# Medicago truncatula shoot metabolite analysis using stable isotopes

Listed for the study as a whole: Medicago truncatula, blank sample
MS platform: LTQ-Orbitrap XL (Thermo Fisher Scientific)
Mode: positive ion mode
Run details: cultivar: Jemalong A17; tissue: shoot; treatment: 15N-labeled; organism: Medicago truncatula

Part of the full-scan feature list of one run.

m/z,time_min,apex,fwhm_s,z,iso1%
337.008,5.44,1.4e5,12,-,-
752.652,5.44,1.3e5,6,-,-
852.588,5.44,1.3e5,7,-,-
534.713,5.44,1.3e5,7,-,-
920.575,5.44,1.3e5,6,-,-
294.196,5.47,1.3e5,21,-,-
494.811,5.49,7.4e5,18,1,10
410.849,5.49,6.5e5,19,-,-
646.760,5.49,3.8e5,18,-,-
730.722,5.49,3.1e5,16,-,-
816.681,5.49,2.0e5,16,-,-
412.847,5.49,1.7e5,16,-,-
299.182,5.49,1.6e5,19,-,-
966.632,5.49,1.5e5,16,-,-
732.719,5.49,1.3e5,16,-,-
578.772,5.52,7.7e5,18,1,8
662.734,5.52,7.6e5,16,1,7
746.695,5.52,6.8e5,15,1,14
295.193,5.52,5.6e5,21,1,12
814.683,5.52,3.8e5,16,-,-
998.580,5.52,3.6e5,10,1,31
898.645,5.52,3.4e5,15,1,18
982.606,5.52,2.9e5,10,1,18
1066.568,5.52,2.0e5,10,1,21
108.949,5.52,1.8e5,19,-,-
721.688,5.52,1.6e5,7,1,40
122.922,5.52,1.5e5,16,-,-
923.605,5.52,1.4e5,7,1,50
838.644,5.52,1.4e5,9,-,-
957.599,5.52,1.3e5,9,-,-
720.688,5.52,1.3e5,7,-,-
728.676,5.52,1.3e5,7,-,-
873.637,5.52,1.3e5,9,-,-
789.676,5.52,1.2e5,9,-,-
1050.594,5.52,1.2e5,16,-,-
755.681,5.52,1.2e5,12,1,62
788.676,5.52,1.2e5,7,-,-
830.657,5.54,5.9e5,12,1,24
914.619,5.54,5.4e5,12,1,20
1082.542,5.54,2.3e5,10,1,45
